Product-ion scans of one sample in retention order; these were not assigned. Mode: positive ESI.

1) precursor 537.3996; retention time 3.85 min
191.156 3
230.992 5
235.193 4
239.164 3
310.228 4
311.255 100
312.255 22
313.268 3
315.140 4
324.148 4
408.692 3
418.120 3
456.163 3
486.662 3
507.496 4
534.337 5
534.846 3
535.305 4

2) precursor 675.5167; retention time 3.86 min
135.113 57
190.084 68
208.112 67
235.113 76
242.103 64
280.131 61
318.139 62
365.353 68
380.132 68
387.175 75
513.296 100
514.307 94
525.253 60
554.237 61
559.252 83
585.266 72
631.208 58
673.394 62

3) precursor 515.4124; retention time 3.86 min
93.076 9
95.080 6
109.029 8
148.087 7
164.138 8
197.229 6
207.014 8
271.263 9
280.058 7
289.273 100
290.277 35
291.284 12
360.780 7
397.161 8
406.182 8
409.731 7
420.165 7
435.737 7

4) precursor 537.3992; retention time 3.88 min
108.009 3
173.101 3
230.991 5
232.000 3
249.000 7
310.761 3
311.253 100
312.257 29
313.266 7
346.171 3
353.728 3
397.280 3
426.199 3
498.493 4
502.840 3
526.713 3
534.740 3
535.270 4

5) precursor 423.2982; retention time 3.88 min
150.950 69
154.086 67
159.084 70
176.987 84
181.063 75
235.113 87
236.106 72
258.049 75
286.882 75
300.195 79
315.698 97
323.106 78
338.151 79
355.148 72
355.188 67
369.706 78
404.679 100
421.250 79

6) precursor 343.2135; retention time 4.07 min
113.059 65
133.063 63
134.975 57
175.005 61
185.127 64
234.178 75
243.906 67
247.114 67
263.119 69
264.127 59
265.072 74
265.143 100
277.142 58
296.929 68
304.170 64
310.232 77
334.112 63
341.169 58

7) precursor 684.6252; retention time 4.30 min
215.129 57
226.953 77
276.231 73
277.224 78
294.236 95
307.165 68
325.892 60
343.125 89
363.251 57
399.480 70
404.940 58
410.839 65
425.249 100
608.209 58
648.449 79
649.434 80
666.479 73
682.354 82

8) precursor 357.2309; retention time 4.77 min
143.031 100
151.107 86
194.167 80
220.937 77
232.124 84
251.119 80
259.183 77
269.113 86
272.836 79
278.884 77
279.156 75
302.068 82
305.915 75
313.177 79
314.079 95
314.178 91
331.192 82
355.254 98

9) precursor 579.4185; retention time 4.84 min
101.004 19
109.099 22
110.052 24
173.144 20
210.834 21
226.949 35
307.086 19
341.055 22
348.929 22
353.264 70
371.159 20
389.168 20
443.147 20
488.184 24
494.156 20
555.087 30
562.279 20
577.392 100

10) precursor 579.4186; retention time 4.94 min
215.144 16
230.995 14
249.000 15
316.998 14
341.056 23
343.051 16
353.264 100
354.274 39
355.261 18
385.225 14
441.118 14
457.036 15
463.011 15
464.186 15
479.073 15
496.161 15
503.346 14
577.389 23

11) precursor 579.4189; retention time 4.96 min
137.131 9
166.130 9
217.130 9
234.937 9
311.200 10
341.043 11
353.265 100
354.267 15
366.857 11
392.170 11
426.335 9
445.915 11
464.194 13
520.203 9
535.063 9
536.109 9
547.125 10
558.184 9

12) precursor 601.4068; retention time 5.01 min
123.940 39
135.048 45
168.951 40
169.080 42
170.948 39
270.984 100
345.034 38
373.262 41
373.708 43
404.248 41
437.185 48
484.659 53
507.295 40
510.819 42
521.166 46
536.759 42
537.626 44
601.401 66

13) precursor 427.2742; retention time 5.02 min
122.114 65
129.065 65
159.074 74
160.074 76
181.064 74
283.234 63
288.912 66
329.328 63
351.218 85
355.143 71
357.147 89
359.225 76
369.286 85
381.115 77
387.148 100
405.160 74
417.754 77
425.226 68

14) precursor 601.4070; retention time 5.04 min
157.177 43
188.910 42
198.959 40
211.965 39
233.138 38
244.721 36
270.985 100
311.228 37
357.152 50
358.163 45
398.887 37
445.227 44
487.107 42
535.418 43
588.159 37
599.231 66
599.428 58
601.398 41

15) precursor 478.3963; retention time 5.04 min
170.935 46
318.854 41
348.226 40
351.138 77
354.871 48
357.154 59
387.154 37
405.168 38
406.161 56
422.253 37
422.400 37
423.231 42
428.181 52
431.160 38
467.294 40
467.798 43
475.278 100
475.785 42

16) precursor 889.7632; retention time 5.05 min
158.966 75
291.190 59
320.134 75
338.232 61
353.272 66
432.931 70
545.243 66
602.267 62
651.442 73
663.335 64
716.173 64
792.854 87
797.995 67
814.875 80
827.454 61
868.272 100
887.639 61
887.986 69

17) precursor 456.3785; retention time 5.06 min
155.098 63
222.147 60
264.230 62
292.164 62
328.188 58
335.081 63
381.227 98
389.216 100
390.193 60
431.251 66
434.223 61
435.215 80
445.273 95
453.258 60
453.763 84
454.261 82
454.298 77
454.783 63

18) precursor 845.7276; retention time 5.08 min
145.082 74
184.916 78
220.935 67
291.156 74
362.980 69
408.898 81
505.343 69
506.157 76
516.792 72
579.270 83
689.125 78
701.356 67
727.218 72
771.517 78
804.004 95
826.475 69
843.472 67
843.675 100

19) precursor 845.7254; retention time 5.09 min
158.971 53
226.966 57
270.985 58
352.144 47
357.148 60
358.148 43
479.818 42
580.295 42
587.349 59
620.457 44
630.785 47
653.064 44
662.936 50
715.088 46
773.791 47
783.062 60
842.578 100
843.328 44

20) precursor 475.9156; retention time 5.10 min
139.075 45
149.140 41
233.066 53
264.134 46
297.214 41
304.698 45
351.134 100
353.329 41
369.153 72
370.147 52
387.153 90
392.154 67
405.159 78
406.168 49
410.169 61
428.083 37
428.175 80
456.764 43

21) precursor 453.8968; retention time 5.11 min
102.065 56
130.041 51
168.109 63
177.107 100
209.112 57
233.186 68
246.139 87
262.155 57
277.213 70
351.125 79
352.135 51
387.152 77
389.223 67
405.149 59
412.278 67
414.094 56
428.165 81
445.288 93

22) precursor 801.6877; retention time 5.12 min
120.989 100
255.159 78
284.099 80
357.145 80
481.336 84
483.185 80
508.875 84
554.328 86
601.330 88
626.131 78
652.068 100
680.040 82
685.573 82
698.682 88
780.025 92
797.630 82
799.092 88
799.728 98

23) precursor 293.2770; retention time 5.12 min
105.072 86
135.121 67
140.918 100
147.118 70
160.130 71
160.148 83
161.144 79
214.004 60
217.189 68
226.106 73
242.153 59
249.919 75
252.113 73
257.149 70
260.078 83
273.224 63
290.030 81
291.153 97

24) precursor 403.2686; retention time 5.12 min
149.026 63
158.074 73
177.086 100
203.108 79
209.015 90
243.130 66
260.707 71
262.774 69
306.156 81
315.120 68
322.021 81
328.077 84
331.153 63
335.110 64
338.968 84
361.038 90
401.270 85
401.736 82

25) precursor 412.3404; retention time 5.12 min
160.057 57
170.993 53
177.114 54
189.044 45
253.141 52
320.256 44
331.154 40
356.223 57
364.905 47
369.139 100
371.155 72
371.266 43
375.230 42
388.144 42
407.162 63
409.240 46
409.735 90
410.829 50

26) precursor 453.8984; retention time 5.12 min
144.075 47
155.091 48
165.090 66
174.067 52
193.115 50
207.063 47
232.127 56
233.186 46
243.155 50
287.143 55
346.146 46
369.142 66
392.157 64
405.153 54
409.305 47
434.286 53
445.269 100
445.785 56

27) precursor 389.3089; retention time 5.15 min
122.073 20
135.084 18
149.029 17
157.125 17
195.133 16
293.201 19
327.179 16
333.276 21
349.055 38
350.043 19
350.704 18
351.293 17
355.250 19
357.177 17
365.716 18
369.141 25
387.220 100
387.727 30

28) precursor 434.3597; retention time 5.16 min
165.088 46
199.120 45
357.143 43
369.138 45
387.144 43
405.159 49
431.248 100
431.747 86
432.249 96

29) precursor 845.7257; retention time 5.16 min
169.119 50
579.277 42
663.925 48
664.407 42
671.164 44
743.390 52
801.304 43
812.303 41
831.311 41
841.571 67
842.563 100
842.901 42
843.134 42

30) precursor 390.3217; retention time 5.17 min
149.023 93
159.079 61
165.096 59
189.164 54
243.114 66
258.123 67
271.165 62
279.160 54
292.921 54
309.179 56
327.219 59
339.151 74
349.066 91
350.057 55
369.144 56
387.233 63
387.722 100
388.224 59

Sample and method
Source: Cyanobacteria
Mass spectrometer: maXis
Preparation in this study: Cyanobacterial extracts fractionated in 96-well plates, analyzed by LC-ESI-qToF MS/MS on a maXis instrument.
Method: LC-ESI-qToF MS/MS, maXis
Dataset: Cyanobacteria
